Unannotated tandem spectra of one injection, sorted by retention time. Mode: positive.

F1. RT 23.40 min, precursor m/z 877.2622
184.1122:100 306.0234:8 401.1187:9 475.1279:20 528.2143:8 535.0012:8 541.6138:15 542.4329:8 562.1982:13 637.3625:11 693.6481:28 694.7281:40 735.8650:8 788.8696:39 789.8552:18 796.6890:10 805.5725:8 816.7705:15 817.7084:53 818.6475:60 823.7899:12 837.6913:15 847.3755:13 851.7875:18 859.6973:33 860.4715:9 862.9479:27 868.1106:33

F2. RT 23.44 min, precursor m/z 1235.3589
281.0429:10 325.0882:3 341.1696:8 355.0471:17 356.0574:11 429.0397:28 430.1276:9 431.0769:7 445.9283:3 503.1392:12 504.0534:9 505.1615:3 577.1851:4 841.8378:4 919.7313:3 1170.7399:4 1185.8347:20 1187.1906:100 1200.6848:11 1201.4492:19

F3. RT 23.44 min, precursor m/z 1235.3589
281.0179:6 282.0944:7 325.0644:9 340.9877:14 341.9720:7 355.1653:24 356.0052:11 416.0482:7 429.1761:54 430.2415:6 503.2003:28 504.1520:19 578.0387:8 821.0146:16 827.9422:31 834.2028:17 835.1507:9 840.9316:10 917.2127:9 919.1359:7 925.0814:10 978.0327:6 1169.1482:7 1184.4419:8 1185.4418:23 1186.3899:100 1200.2153:44 1216.9945:7

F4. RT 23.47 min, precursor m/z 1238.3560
269.0246:7 281.1612:7 282.1003:9 326.9939:8 341.1603:15 342.3529:14 343.1646:8 355.1958:23 356.2301:10 357.1023:13 373.0658:8 429.2097:16 430.2633:18 431.1947:22 432.1186:12 433.0421:8 445.1349:8 503.0800:8 581.3389:5 871.5401:9 1097.9474:5 1172.6594:7 1186.9036:19 1187.8889:10 1188.7203:40 1189.4142:100 1203.3829:34 1220.1112:14

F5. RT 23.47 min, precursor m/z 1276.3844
521.0172:8 609.6552:11 665.6130:6 797.5836:14 818.9237:7 836.7189:10 938.1011:10 951.1028:11 981.4060:8 984.7225:7 1027.2462:5 1085.1465:16 1099.0403:18 1100.2605:20 1101.0470:4 1113.5347:6 1115.0118:60 1173.0642:11 1188.1132:48 1189.1484:100 1195.0022:8 1218.2233:19 1223.8290:16 1237.0703:8 1240.6239:11

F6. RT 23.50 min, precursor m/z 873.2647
184.2024:17 505.3248:19 585.5181:15 619.8464:26 627.3512:16 688.6828:38 689.7585:22 692.6511:28 711.4470:17 731.7932:23 789.7636:15 790.7649:23 796.8978:16 812.6693:98 813.6204:100 814.5873:69 815.6840:20 837.7564:17 838.6353:24 842.7949:54 844.7172:35 845.7449:15 854.6849:40 855.6324:34 856.7332:44 858.7678:26 859.8687:29 860.7989:20

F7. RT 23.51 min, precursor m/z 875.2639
184.0314:13 542.3852:15 550.4514:5 564.4656:5 585.5522:4 587.4816:6 601.4436:9 690.6143:3 691.6519:7 692.7312:19 732.7130:7 774.2617:3 795.6518:20 815.6882:100 816.7102:62 838.7197:7 845.1858:24 854.7472:5 856.9999:5 857.7670:5 862.1078:13

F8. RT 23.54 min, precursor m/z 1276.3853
371.1495:4 663.4943:12 689.3201:3 823.9800:54 824.7283:9 875.7839:10 890.8810:8 906.1578:20 924.7072:5 964.8026:11 1099.9812:57 1105.9695:6 1114.2173:26 1186.1403:17 1187.0582:6 1188.1101:100 1224.6299:6 1232.4893:9 1234.8118:4 1238.4725:15 1240.9023:11 1246.6979:36 1256.9849:4 1259.1356:35

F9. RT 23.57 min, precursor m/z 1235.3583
327.1791:7 341.0427:12 342.1654:6 355.3232:21 356.1180:9 429.2331:17 430.0481:19 431.2293:15 445.2767:7 503.2131:10 504.1668:11 629.4391:6 761.9862:8 802.2413:14 804.1043:8 821.5841:8 828.9536:13 835.1910:100 835.9623:21 926.6595:57 949.2252:6 964.7479:7 1113.2343:9 1148.0167:7 1186.2534:57 1187.3479:85 1218.1493:7 1220.1438:8

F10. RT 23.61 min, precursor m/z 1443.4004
325.0098:5 327.9487:5 341.1279:9 341.9757:3 355.0207:37 356.1413:8 357.1296:8 369.0692:8 370.9398:6 429.0469:35 430.0737:16 431.2098:4 445.0733:6 503.1059:11 504.0035:7 505.1512:4 579.1099:3 818.9172:3 1014.1552:3 1187.2533:4 1222.1433:4 1356.1002:4 1393.3024:7 1407.4143:12 1408.2622:29 1409.1857:100

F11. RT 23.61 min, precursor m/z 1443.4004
324.9668:11 327.0673:4 341.1419:10 342.1758:6 355.0097:48 356.1584:23 371.0014:5 371.9512:6 428.9816:39 430.1061:16 444.9839:5 446.0918:8 502.2599:4 503.2300:29 504.1022:9 578.2480:3 651.0887:4 824.8511:5 990.9612:5 1220.9475:5 1281.2406:3 1339.1881:4 1355.1125:9 1383.1980:5 1391.3268:8 1405.6975:10 1407.0586:58 1408.1161:100

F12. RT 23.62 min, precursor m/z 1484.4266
462.1301:26 527.9516:32 596.2217:36 669.3936:47 743.7161:25 958.9344:18 1039.3881:22 1101.6082:17 1114.3810:50 1167.2964:35 1188.3359:57 1201.9379:70 1244.4457:23 1321.4813:22 1341.9817:54 1381.3810:94 1394.1715:70 1395.4474:48 1396.8105:96 1397.4893:45 1413.8538:18 1425.5133:52 1432.4553:16 1450.9817:100 1458.1677:14 1466.9902:37 1468.2897:54 1469.2162:59

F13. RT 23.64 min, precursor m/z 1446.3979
324.9886:14 326.0276:10 326.9574:9 340.9948:15 343.0728:14 355.0853:46 356.1465:36 357.0187:13 359.0359:18 415.1019:14 429.1586:49 430.1893:36 431.1573:42 446.8918:11 448.1505:9 503.0566:27 504.1044:13 506.4546:10 507.1719:15 520.3146:9 1282.7881:13 1339.0397:9 1357.9288:12 1394.9890:14 1409.3466:27 1410.4374:61 1411.3792:100 1412.8937:9

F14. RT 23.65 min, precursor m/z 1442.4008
325.2404:10 327.0840:11 341.1304:18 355.1176:54 371.1216:16 429.1472:100 445.0894:8 503.1808:42 519.2366:8 577.0105:11 651.5422:3 745.8280:3 815.1825:5 961.5076:3 1037.5066:5 1087.9227:4 1185.2488:7 1353.8461:15 1354.9677:5 1390.0679:7 1391.2018:6 1405.3842:13 1406.7715:82 1407.4637:65

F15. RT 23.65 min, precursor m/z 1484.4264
875.7195:100 938.5829:34 956.8446:37 960.3030:34 1100.9412:51 1144.8491:56 1302.3812:43 1321.7777:12 1344.1395:26 1357.1355:26 1393.4708:14 1395.9248:50 1431.2355:86 1448.9496:69 1451.1107:26

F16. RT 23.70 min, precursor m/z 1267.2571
801.9230:5 823.7571:18 861.4495:7 900.7100:6 959.1917:8 959.7996:8 966.4430:7 1011.2348:6 1041.0605:23 1055.2252:18 1056.8302:6 1103.0989:9 1117.0497:6 1128.4132:11 1129.1337:23 1144.0084:8 1145.3746:5 1159.9465:19 1161.0846:22 1179.6840:11 1190.0353:7 1209.2797:7 1217.0795:100 1219.2196:6 1232.7928:31 1233.4370:20 1249.2568:8 1251.2683:6

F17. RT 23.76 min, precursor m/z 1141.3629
545.2066:9 665.2003:9 865.4932:14 878.1158:17 885.5888:19 941.7342:36 986.5917:16 1002.4207:11 1053.1620:10 1054.1045:100 1079.1357:20 1084.8486:10 1093.1868:37 1095.4352:18 1098.6299:38 1101.1252:63 1101.7657:15 1103.3450:17 1123.3284:14 1125.3464:46 1126.9252:12

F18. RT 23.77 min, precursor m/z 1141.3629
365.3343:9 498.4335:18 581.3647:30 670.8639:17 685.6838:9 718.7065:38 765.6625:27 835.1160:37 841.9265:11 874.8405:20 965.1590:43 979.1308:14 1017.8024:57 1024.6375:9 1025.8090:26 1053.0753:100 1056.7620:66 1082.9662:22 1092.9302:25 1094.0552:38 1094.7618:9 1096.4720:41 1098.6414:14 1106.3389:35 1112.5475:32 1116.7114:9 1122.7932:15 1123.8549:21

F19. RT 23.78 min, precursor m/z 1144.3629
749.4357:16 823.7630:90 824.6499:9 838.6855:38 910.7086:15 922.9062:42 951.7720:10 967.9545:52 1037.5375:14 1054.3099:21 1056.0743:100 1060.0107:22 1096.9315:59 1100.5521:21 1105.8689:19 1125.5540:57

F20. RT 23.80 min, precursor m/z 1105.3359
108.9303:32 114.8376:47 126.1254:33 149.1725:34 214.9122:31 231.7423:31 237.0797:100 244.7283:40 257.3065:35 285.3582:34 326.2087:36 425.1852:38 446.1641:36 463.2335:38 501.4515:35 618.2393:33 713.3342:32

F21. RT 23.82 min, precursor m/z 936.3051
207.0274:5 237.0584:100 281.0477:3 311.1052:13 355.0615:10 371.0798:9 385.1624:6 429.0733:4 445.1497:6 459.1289:6 533.2247:4 607.2909:6 681.1942:5 755.3265:3 875.7451:4 876.6673:4 877.7189:4

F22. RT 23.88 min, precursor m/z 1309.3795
281.0020:7 282.0919:6 294.9396:8 327.1103:7 341.9758:6 354.9887:44 356.0986:12 357.0713:8 359.8992:5 361.2169:5 371.1616:12 372.2169:5 429.1153:60 430.0586:15 431.0982:30 445.2220:5 503.1658:19 504.1204:16 505.0538:15 578.2304:5 801.0393:7 1221.9612:17 1245.1229:5 1258.9493:8 1260.4745:85 1261.3186:100 1275.2046:44 1292.5654:11

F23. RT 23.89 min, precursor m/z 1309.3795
281.0882:10 324.8930:8 326.0883:4 340.9821:23 341.8918:3 355.0513:38 356.0828:18 371.1995:5 372.0475:6 415.0389:4 429.0833:40 430.0024:27 503.1756:22 504.1578:8 577.0843:5 578.0865:7 915.2559:3 941.0499:3 998.7825:4 1022.1034:5 1087.0310:4 1132.9207:5 1220.9502:24 1244.1562:4 1259.1180:40 1260.1442:100 1274.2042:36

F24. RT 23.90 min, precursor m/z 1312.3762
324.9656:6 328.0115:5 341.0037:6 355.1829:18 357.0620:13 429.1304:10 430.0989:13 431.0501:12 432.1928:10 433.4072:7 503.0834:9 504.1774:10 505.1080:6 519.4686:5 580.1648:8 760.9957:5 947.6877:9 1003.0491:9 1089.9745:5 1120.0032:5 1135.8433:7 1191.2170:5 1224.0181:8 1261.8562:20 1263.1713:100 1269.4083:9 1275.9366:5 1277.2783:29

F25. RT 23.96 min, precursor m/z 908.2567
147.0656:32 149.0448:55 207.0323:27 221.0843:100 222.0848:23 223.0807:18 225.0430:37 239.0949:20 266.9990:26 281.0511:69 282.0515:26 283.0484:23 285.0094:24 299.0616:29 341.0176:98 342.0180:43 343.0155:52 355.0700:94 356.0705:44 357.0676:50 359.0284:45 360.0289:19 361.0258:21 400.9839:17 415.0365:15 429.0881:25 430.0894:15 431.0869:20

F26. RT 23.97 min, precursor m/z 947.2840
548.3085:16 662.0635:27 688.4567:16 708.3938:37 709.5409:12 764.6403:20 826.8105:13 837.8232:22 852.5103:15 864.7544:100 865.8898:47 866.6868:35 871.5717:24 886.8098:59 887.7321:60 888.7676:51 889.7159:42 901.6017:14 907.8475:16 910.8187:32 911.7786:40 918.0824:24 922.7512:23 927.2102:15 928.7524:67 929.7214:49 930.8707:17 937.1118:16

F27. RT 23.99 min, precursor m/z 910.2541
221.1452:4 267.1258:5 267.9700:4 269.0105:6 281.0764:11 282.0504:6 283.0229:10 341.0029:16 342.0291:15 343.0157:19 344.0424:7 355.0909:32 356.0717:29 357.0901:41 358.0662:19 359.0477:11 361.1122:4 429.1339:52 430.1089:60 431.0891:100 432.1010:53 433.0867:24 504.1168:4 505.1541:8 506.1794:4 507.1901:4 892.3610:8 893.2566:8

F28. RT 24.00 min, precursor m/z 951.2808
460.7913:14 462.0398:45 475.0643:41 476.0517:29 535.0307:14 563.6034:10 592.6324:34 669.8737:11 684.1589:16 761.5063:37 843.6597:21 862.9008:100 863.9282:34 865.8753:24 891.1700:28 892.5670:52 901.8002:87 908.7169:11 911.7462:12 912.8685:11 915.0958:25 917.8092:11 920.5312:9 924.6814:33 934.7994:39 935.6249:30 937.2404:27 942.1666:16

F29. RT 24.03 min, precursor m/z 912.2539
147.0651:32 149.0449:61 151.0414:23 221.0845:64 222.0852:46 223.0804:52 281.0508:32 282.0502:32 283.0476:60 284.0501:21 285.0093:16 301.0587:19 341.0157:22 342.0172:33 343.0149:100 344.0147:62 345.0114:63 355.0716:27 356.0705:34 357.0673:95 358.0678:58 359.0635:48 361.0298:44 362.0271:22 402.9810:19 431.0847:26 432.0883:24 433.0843:22

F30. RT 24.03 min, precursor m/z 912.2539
266.9639:7 268.9336:7 281.0313:7 283.0202:11 284.0245:8 284.9286:6 340.9708:11 342.0038:13 342.9841:27 343.9607:20 344.9611:17 355.0211:21 356.0291:27 357.0372:61 358.0367:42 359.0020:34 360.0506:12 360.9326:9 429.0302:25 430.0466:42 431.0533:100 432.0345:83 433.0316:83 434.0222:32 435.0613:15 507.1714:8 893.9693:9 895.1240:12

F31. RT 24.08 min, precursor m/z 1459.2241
1146.9814:5 1160.0482:9 1161.0477:11 1233.1340:5 1234.1406:19 1235.0150:26 1247.1694:7 1248.1343:22 1249.1493:40 1262.2601:6 1263.1688:6 1321.2582:9 1322.1250:41 1323.0730:61 1335.2445:14 1336.1597:59 1337.1018:100 1351.2540:4 1352.1683:14 1353.0980:20 1409.1893:9 1410.1654:47 1411.0964:52 1424.1440:10 1425.1931:17 1426.2856:20 1427.2330:18 1442.1691:4

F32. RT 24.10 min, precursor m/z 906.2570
147.0655:21 149.0448:36 167.0555:3 207.0325:18 221.0843:72 225.0429:25 239.0950:16 266.9988:21 281.0511:60 285.0096:21 295.1027:4 299.0616:28 324.9864:4 326.9663:7 341.0176:94 344.9759:5 355.0700:100 359.0286:44 400.9850:20 415.0370:22 418.9937:3 429.0881:29 475.0035:6

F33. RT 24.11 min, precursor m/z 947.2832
244.1938:15 249.2915:12 592.4345:13 622.6714:32 634.4334:13 708.4089:100 723.6005:17 783.6843:23 784.5212:28 815.4625:24 858.1375:25 870.6859:18 873.8862:36 886.7120:31 888.5097:18 903.7761:35 906.8026:30 907.6649:45 908.9421:23 910.9438:27 912.8610:40 913.9062:23 917.1202:19 920.8614:36 921.6105:23 922.6276:43 928.8681:35 929.8882:26

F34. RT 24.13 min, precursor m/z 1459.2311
1025.4464:3 1146.0065:5 1160.0708:9 1174.2511:5 1233.0144:8 1234.0270:24 1247.1913:11 1248.1744:32 1261.1765:4 1262.1949:11 1321.1754:18 1322.1262:61 1335.1957:30 1336.1826:100 1351.4736:14 1352.2831:21 1409.2783:21 1410.1536:65 1423.2977:4 1424.3522:13 1425.1929:5 1426.1935:18 1441.4901:5 1442.2599:5

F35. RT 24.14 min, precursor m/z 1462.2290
1148.9832:7 1162.3333:8 1163.2073:7 1235.1184:7 1235.9797:8 1237.0719:21 1249.1902:10 1250.0973:19 1251.0625:30 1263.1962:6 1264.2573:7 1265.2505:16 1323.0505:7 1324.2611:30 1325.1096:53 1337.0839:15 1338.2642:54 1339.1276:100 1353.3837:9 1354.2562:12 1355.2017:32 1411.2271:6 1412.1733:39 1413.1172:71 1426.4209:12 1427.2885:15 1428.2446:16 1429.1510:22

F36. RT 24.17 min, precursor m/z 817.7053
184.0819:100 185.0436:22 186.0570:8 758.6925:7 798.8484:5 799.8602:22

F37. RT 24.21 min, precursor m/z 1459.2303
1146.9794:5 1147.9460:7 1160.0382:3 1161.1168:7 1162.0151:10 1176.0842:4 1234.0377:3 1234.9703:12 1235.9557:22 1248.1229:7 1249.0581:19 1250.0186:32 1264.0645:7 1321.8756:4 1323.0598:21 1324.0444:54 1336.2004:9 1337.1534:33 1338.0830:100 1353.2844:12 1354.0831:24 1411.0554:25 1412.0735:53 1424.9774:8 1426.1754:25 1427.2412:7 1428.0775:15 1444.0776:6

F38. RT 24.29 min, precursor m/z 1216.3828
429.3003:25 475.3196:22 487.0976:30 549.1620:20 569.9958:16 578.3616:10 608.6933:22 637.5493:9 724.8167:11 729.0703:16 792.8291:36 833.3257:64 849.7792:24 853.2192:15 967.2042:31 1050.4283:7 1113.1821:78 1129.3124:100 1157.0140:34 1157.7545:26 1171.3556:20 1176.5173:8 1178.7990:15 1181.7477:9 1193.9066:10 1198.7098:27 1199.7743:12 1203.2699:24

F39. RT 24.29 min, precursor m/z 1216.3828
630.7810:38 785.4115:44 832.1560:25 851.7217:100 857.8568:13 864.7841:42 877.1426:13 964.3596:13 1040.2112:20 1043.0431:27 1047.7979:12 1111.8083:33 1128.2300:76 1144.6567:28 1157.9827:16 1174.1024:35 1176.4756:41 1178.1855:61 1179.4084:28 1189.7450:23 1196.5454:29

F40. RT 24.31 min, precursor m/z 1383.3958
325.2782:6 327.0131:9 341.1555:5 342.1316:9 355.1745:20 356.1375:15 357.1559:14 371.9983:5 429.2652:43 430.1940:26 431.2794:20 445.1356:5 446.3458:8 503.1695:17 504.1861:5 505.0953:14 578.2263:6 888.5028:7 890.5620:9 1095.0901:7 1096.1555:6 1189.0377:5 1333.8810:22 1334.8793:58 1335.5117:100 1347.9875:5 1349.5005:26 1357.3850:9

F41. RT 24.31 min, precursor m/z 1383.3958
325.0409:3 326.0651:5 341.1934:14 342.0383:4 355.0483:45 356.1265:9 371.1520:9 377.0412:3 429.1507:45 430.0474:20 446.1827:5 503.1657:23 504.2341:15 519.0293:8 650.7826:3 651.8937:5 725.6993:4 742.2227:4 1096.2231:4 1159.9335:3 1206.7750:3 1318.2792:3 1333.0288:13 1334.2076:100 1342.6497:3 1347.1678:6 1348.2568:49

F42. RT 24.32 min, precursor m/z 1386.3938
281.0101:16 326.0242:7 341.0119:17 341.8765:16 343.0244:11 355.1703:18 356.1241:30 357.1704:42 358.0721:9 372.2620:8 429.1332:34 430.0847:16 431.2299:35 432.1461:9 503.1018:16 504.0915:13 505.2106:16 506.2510:10 875.5255:11 968.5355:11 1054.8584:8 1114.6007:8 1189.1160:8 1321.8750:7 1334.6138:8 1336.6759:55 1337.3553:100 1351.3597:74

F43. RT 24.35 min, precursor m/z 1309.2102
1099.9987:9 1114.0415:7 1187.1826:9 1188.0475:37 1275.2233:26 1276.1149:100 1291.1840:4 1292.0979:11

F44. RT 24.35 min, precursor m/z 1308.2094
1098.9810:10 1113.0232:7 1187.0242:36 1275.0156:100 1291.0182:12

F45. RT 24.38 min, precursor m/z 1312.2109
1102.1774:4 1103.0891:10 1116.2018:3 1117.1742:9 1189.1516:5 1190.1442:13 1191.1071:48 1205.1952:4 1278.5808:42 1279.1980:100 1294.2856:5 1295.1239:23

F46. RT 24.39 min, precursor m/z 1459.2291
1160.2495:3 1161.1348:4 1175.2051:4 1234.0516:5 1235.0354:10 1247.9993:9 1249.0743:27 1263.2209:4 1322.1797:9 1323.0721:22 1335.2919:5 1336.9438:100 1352.1934:10 1353.0881:26 1410.2516:9 1411.2212:22 1424.0614:8 1425.1333:32 1427.0588:10

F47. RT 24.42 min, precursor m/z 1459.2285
1159.1071:4 1160.0580:8 1173.0707:3 1174.0487:6 1232.9766:5 1233.9833:11 1247.0359:9 1247.9971:32 1262.0555:6 1321.1744:11 1322.1075:31 1335.2559:26 1336.0924:100 1351.1293:12 1352.0120:30 1409.1696:9 1410.1582:26 1423.2325:14 1424.1029:33 1425.3218:9 1426.0826:8

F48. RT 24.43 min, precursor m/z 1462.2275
1148.9779:3 1162.1277:7 1162.9475:10 1177.1123:4 1235.4728:5 1236.1068:7 1237.1062:15 1249.1829:10 1250.1271:16 1251.1239:27 1263.1998:3 1264.9906:9 1324.0646:14 1325.0118:33 1337.1705:12 1338.4459:52 1339.1190:100 1339.9850:4 1352.9098:3 1354.0795:20 1355.0342:44 1411.9618:15 1413.0361:39 1425.9208:8 1427.0272:50 1427.9139:7 1429.0101:16 1445.1476:4

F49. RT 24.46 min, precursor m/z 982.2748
147.0658:36 149.0450:65 207.0326:26 221.0846:88 222.0851:25 223.0810:16 225.0432:40 239.0951:18 266.9992:19 281.0514:100 282.0517:37 283.0487:29 285.0096:19 299.0620:42 300.0622:17 301.0593:14 341.0181:77 342.0184:39 343.0160:36 355.0704:58 356.0710:30 357.0680:29 359.0288:32 360.0291:17 361.0264:17 415.0370:25 416.0374:17 417.0355:18

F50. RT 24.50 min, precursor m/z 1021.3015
311.3771:16 413.3878:19 428.5197:17 591.6289:21 614.4572:29 623.5526:22 663.4646:20 684.4504:13 792.6936:21 818.8771:16 835.6313:15 838.9415:40 851.6925:60 878.6735:24 899.5575:19 903.8835:23 936.7178:78 960.6130:22 962.2850:37 963.8063:15 976.7449:42 984.1235:36 985.7170:13 993.6158:36 996.7249:25 1002.8956:31 1015.2346:24 1019.6463:100

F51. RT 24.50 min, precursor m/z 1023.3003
312.1167:23 355.2132:49 356.0912:12 479.1873:42 503.1641:24 508.4912:95 602.5071:26 670.9341:46 718.6586:61 826.5892:20 852.8364:37 863.8000:54 878.9545:27 900.0214:29 937.7846:80 938.8577:26 940.1886:27 962.4467:60 963.8206:19 964.6740:100 972.7631:16 979.7686:26 980.7062:22 985.2316:19 995.7685:17 1003.5212:41 1005.5299:19 1009.5707:20

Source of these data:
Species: Homo sapiens
Study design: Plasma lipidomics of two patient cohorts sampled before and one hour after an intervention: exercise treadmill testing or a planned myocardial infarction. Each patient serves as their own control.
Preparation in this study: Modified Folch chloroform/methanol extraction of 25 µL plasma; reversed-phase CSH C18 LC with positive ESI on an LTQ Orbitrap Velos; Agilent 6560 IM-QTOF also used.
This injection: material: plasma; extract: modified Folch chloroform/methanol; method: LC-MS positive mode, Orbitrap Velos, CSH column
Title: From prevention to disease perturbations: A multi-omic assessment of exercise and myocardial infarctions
